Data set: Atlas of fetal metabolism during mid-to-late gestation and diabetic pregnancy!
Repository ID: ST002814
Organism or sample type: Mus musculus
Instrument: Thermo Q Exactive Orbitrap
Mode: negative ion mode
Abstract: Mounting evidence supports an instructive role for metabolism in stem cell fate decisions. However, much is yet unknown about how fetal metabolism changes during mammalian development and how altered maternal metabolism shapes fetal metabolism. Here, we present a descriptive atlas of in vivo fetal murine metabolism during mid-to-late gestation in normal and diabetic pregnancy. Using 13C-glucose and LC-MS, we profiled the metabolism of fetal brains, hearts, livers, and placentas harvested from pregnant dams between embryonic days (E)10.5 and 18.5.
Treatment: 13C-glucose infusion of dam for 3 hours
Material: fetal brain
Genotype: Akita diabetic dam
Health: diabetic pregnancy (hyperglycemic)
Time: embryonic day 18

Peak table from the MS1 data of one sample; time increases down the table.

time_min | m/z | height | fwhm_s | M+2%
9.64 | 158.918 | 2.3e4 | 13 | -
9.64 | 645.918 | 2.2e4 | 19 | -
9.64 | 272.479 | 2.1e4 | 16 | -
9.64 | 119.033 | 2.0e4 | 406 | -
9.64 | 113.059 | 1.6e4 | 461 | -
9.64 | 187.096 | 1.6e4 | 92 | -
9.69 | 264.038 | 2.0e5 | 19 | -
9.69 | 467.041 | 1.7e5 | 16 | -
9.69 | 766.014 | 1.3e5 | 16 | 26
9.69 | 519.049 | 1.3e5 | 13 | -
9.69 | 254.990 | 1.1e5 | 19 | -
9.69 | 317.097 | 9.0e4 | 16 | -
9.69 | 230.995 | 6.7e4 | 22 | -
9.69 | 318.999 | 6.3e4 | 13 | -
9.69 | 480.968 | 5.6e4 | 16 | -
9.69 | 787.986 | 5.4e4 | 16 | -
9.69 | 663.021 | 5.3e4 | 16 | -
9.69 | 522.058 | 5.2e4 | 13 | -
9.69 | 525.068 | 4.5e4 | 13 | -
9.69 | 313.033 | 4.0e4 | 35 | -
9.69 | 415.074 | 3.6e4 | 19 | -
9.69 | 416.963 | 3.4e4 | 13 | -
9.69 | 260.124 | 3.1e4 | 16 | -
9.69 | 770.024 | 2.8e4 | 16 | -
9.69 | 281.002 | 2.6e4 | 25 | -
9.69 | 295.022 | 2.1e4 | 19 | -
9.69 | 647.485 | 2.1e4 | 13 | -
9.69 | 126.029 | 2.0e4 | 265 | -
9.75 | 742.064 | 6.8e4 | 19 | -
9.75 | 182.954 | 6.5e4 | 63 | -
9.75 | 339.034 | 4.3e4 | 35 | -
9.75 | 183.028 | 3.7e4 | 52 | -
9.75 | 373.098 | 3.7e4 | 19 | -
9.75 | 160.960 | 3.2e4 | 19 | -
9.75 | 302.063 | 3.0e4 | 32 | -
9.75 | 378.979 | 2.4e4 | 19 | -
9.75 | 460.177 | 2.3e4 | 13 | -
9.75 | 561.942 | 2.1e4 | 22 | -
9.80 | 296.006 | 2.0e5 | 41 | -
9.80 | 393.005 | 6.1e4 | 19 | -
9.80 | 151.537 | 5.3e4 | 9 | -
9.80 | 407.051 | 4.8e4 | 13 | -
9.80 | 647.912 | 4.3e4 | 31 | -
9.80 | 118.997 | 3.6e4 | 55 | -
9.80 | 341.107 | 3.4e4 | 22 | -
9.80 | 262.961 | 3.1e4 | 25 | -
9.80 | 349.052 | 2.5e4 | 22 | -
9.80 | 149.007 | 2.2e4 | 19 | -
9.80 | 254.032 | 1.8e4 | 31 | -
9.85 | 316.032 | 1.9e5 | 19 | -
9.85 | 566.120 | 1.1e5 | 13 | -
9.85 | 569.129 | 8.1e4 | 13 | -
9.85 | 274.139 | 4.1e4 | 16 | -
9.85 | 618.105 | 3.5e4 | 13 | -
9.85 | 243.061 | 2.2e4 | 25 | -
9.85 | 182.948 | 1.8e4 | 28 | -
9.90 | 461.024 | 2.0e5 | 19 | -
9.90 | 443.014 | 1.2e5 | 19 | -
9.90 | 810.075 | 1.0e5 | 13 | -
9.90 | 303.067 | 9.8e4 | 16 | -
9.90 | 303.023 | 9.6e4 | 19 | -
9.90 | 832.048 | 8.4e4 | 13 | -
9.90 | 121.518 | 8.3e4 | 16 | -
9.90 | 200.054 | 7.9e4 | 19 | -
9.90 | 475.084 | 7.8e4 | 16 | -
9.90 | 545.146 | 7.7e4 | 16 | -
9.90 | 415.518 | 7.7e4 | 16 | -
9.90 | 130.533 | 7.5e4 | 16 | -
9.90 | 302.939 | 6.3e4 | 13 | -
9.90 | 303.137 | 5.7e4 | 25 | -
9.90 | 108.036 | 5.7e4 | 19 | -
9.90 | 182.934 | 5.3e4 | 77 | -
9.90 | 75.770 | 5.1e4 | 22 | -
9.90 | 244.044 | 5.0e4 | 19 | -
9.90 | 303.058 | 4.8e4 | 16 | -
9.90 | 479.035 | 4.8e4 | 16 | -
9.90 | 620.122 | 3.5e4 | 13 | -
9.90 | 269.210 | 1.4e4 | 35 | -
9.90 | 112.997 | 1.4e4 | 305 | -
9.96 | 495.107 | 1.7e5 | 19 | -
9.96 | 187.994 | 1.2e5 | 31 | -
9.96 | 423.040 | 1.2e5 | 19 | -
9.96 | 629.153 | 1.1e5 | 13 | -
9.96 | 513.118 | 9.7e4 | 19 | -
9.96 | 288.082 | 9.2e4 | 19 | -
9.96 | 168.979 | 7.6e4 | 19 | -
9.96 | 129.041 | 7.2e4 | 16 | -
9.96 | 444.099 | 6.1e4 | 16 | -
9.96 | 347.045 | 5.8e4 | 16 | -
9.96 | 307.095 | 5.4e4 | 19 | -
9.96 | 459.063 | 5.3e4 | 16 | -
9.96 | 706.098 | 5.0e4 | 13 | -
9.96 | 514.168 | 4.7e4 | 13 | -
9.96 | 341.028 | 4.0e4 | 16 | -
9.96 | 443.095 | 3.8e4 | 16 | -
9.96 | 341.037 | 3.3e4 | 13 | -
9.96 | 509.086 | 3.1e4 | 13 | -
9.96 | 156.028 | 3.1e4 | 22 | -
9.96 | 521.017 | 3.1e4 | 13 | -
9.96 | 226.034 | 2.9e4 | 13 | -
9.96 | 155.044 | 2.4e4 | 22 | -
9.96 | 615.255 | 1.9e4 | 13 | -
9.96 | 263.040 | 1.8e4 | 72 | -
9.96 | 408.087 | 1.6e4 | 16 | -
9.96 | 145.012 | 1.4e4 | 16 | -
9.96 | 180.950 | 1.3e4 | 22 | -
10.01 | 330.021 | 9.1e4 | 19 | -
10.01 | 516.084 | 7.0e4 | 13 | -
10.01 | 338.064 | 4.3e4 | 16 | -
10.01 | 445.022 | 3.4e4 | 13 | -
10.01 | 156.065 | 2.4e4 | 49 | -
10.01 | 381.058 | 1.8e4 | 19 | -
10.01 | 127.049 | 1.8e4 | 446 | -
10.06 | 211.995 | 8.7e4 | 19 | -
10.06 | 96.958 | 7.4e4 | 19 | -
10.06 | 103.002 | 6.7e4 | 38 | -
10.06 | 593.155 | 6.5e4 | 13 | -
10.06 | 184.966 | 4.6e4 | 29 | -
10.06 | 387.042 | 2.7e4 | 13 | -
10.06 | 618.535 | 2.0e4 | 22 | -
10.06 | 157.060 | 1.3e4 | 510 | -
10.11 | 569.548 | 9.9e4 | 19 | -
10.11 | 915.230 | 6.4e4 | 16 | -
10.11 | 259.012 | 4.2e4 | 38 | -
10.11 | 580.538 | 3.0e4 | 22 | -
10.11 | 853.205 | 2.0e4 | 13 | -
10.11 | 619.537 | 1.5e4 | 19 | -
10.11 | 213.184 | 1.5e4 | 147 | -
10.11 | 169.121 | 1.3e4 | 41 | -
10.11 | 129.998 | 1.2e4 | 33 | -
10.17 | 271.056 | 1.6e5 | 19 | -
10.17 | 298.022 | 1.3e5 | 32 | -
10.17 | 333.026 | 6.6e4 | 19 | -
10.17 | 917.215 | 6.4e4 | 16 | -
10.17 | 306.572 | 5.5e4 | 22 | -
10.17 | 318.092 | 4.8e4 | 22 | -
10.17 | 380.013 | 4.7e4 | 25 | -
10.17 | 822.228 | 4.7e4 | 22 | -
10.17 | 393.077 | 4.0e4 | 19 | -
10.17 | 203.042 | 3.4e4 | 13 | -
10.17 | 622.124 | 3.4e4 | 13 | -
10.17 | 334.024 | 3.3e4 | 16 | -
10.17 | 152.786 | 3.3e4 | 16 | -
10.17 | 928.206 | 3.2e4 | 13 | -
10.17 | 304.060 | 2.7e4 | 16 | -
10.17 | 876.624 | 2.7e4 | 13 | -
10.17 | 639.100 | 2.6e4 | 13 | -
10.17 | 966.202 | 2.4e4 | 13 | -
10.17 | 978.192 | 2.4e4 | 13 | -
10.17 | 184.060 | 2.4e4 | 68 | -
10.17 | 70.348 | 2.4e4 | 19 | -
10.17 | 182.944 | 2.3e4 | 29 | -
10.17 | 152.533 | 2.2e4 | 19 | -
10.17 | 319.076 | 2.0e4 | 13 | -
10.17 | 875.623 | 1.9e4 | 13 | -
10.17 | 747.066 | 1.8e4 | 23 | -
10.17 | 752.159 | 1.8e4 | 13 | -
10.17 | 226.037 | 1.6e4 | 19 | -
10.17 | 185.116 | 1.4e4 | 39 | -
10.17 | 78.792 | 1.4e4 | 13 | -
10.17 | 163.023 | 1.4e4 | 30 | -
10.17 | 250.143 | 1.2e4 | 47 | -
10.17 | 807.092 | 1.2e4 | 16 | -
10.22 | 165.039 | 1.9e5 | 36 | -
10.22 | 588.071 | 1.8e5 | 19 | -
10.22 | 306.065 | 1.6e5 | 16 | -
10.22 | 175.997 | 1.4e5 | 16 | -
10.22 | 731.098 | 1.1e5 | 26 | -
10.22 | 254.980 | 1.0e5 | 22 | -
10.22 | 655.106 | 6.9e4 | 26 | -
10.22 | 649.093 | 5.2e4 | 22 | 39
10.22 | 205.033 | 4.6e4 | 26 | -
10.22 | 293.532 | 2.6e4 | 19 | -
10.22 | 630.114 | 2.5e4 | 13 | -
10.27 | 744.079 | 1.4e5 | 19 | -
10.27 | 356.385 | 1.0e5 | 19 | -
10.27 | 371.536 | 9.5e4 | 19 | -
10.27 | 210.970 | 8.3e4 | 20 | -
10.27 | 94.991 | 5.6e4 | 77 | -
10.27 | 267.037 | 4.0e4 | 19 | -
10.27 | 275.087 | 3.6e4 | 13 | -
10.27 | 554.119 | 2.8e4 | 13 | -
10.27 | 210.032 | 2.7e4 | 55 | -
10.27 | 209.974 | 2.7e4 | 16 | -
10.27 | 753.078 | 2.2e4 | 26 | -
10.27 | 281.013 | 2.0e4 | 13 | -
10.27 | 267.288 | 2.0e4 | 13 | -
10.27 | 829.072 | 1.5e4 | 23 | -
10.27 | 671.115 | 1.2e4 | 16 | -
10.27 | 200.984 | 1.2e4 | 13 | -
10.32 | 610.109 | 1.4e5 | 16 | -
10.32 | 351.055 | 7.5e4 | 20 | -
10.32 | 182.955 | 6.6e4 | 103 | -
10.32 | 201.134 | 6.2e4 | 23 | -
10.32 | 182.954 | 6.1e4 | 58 | -
10.32 | 714.239 | 5.5e4 | 16 | -
10.32 | 288.948 | 5.0e4 | 20 | -
10.32 | 186.963 | 4.9e4 | 23 | -
10.32 | 304.077 | 4.4e4 | 10 | -
10.32 | 304.551 | 3.0e4 | 20 | -
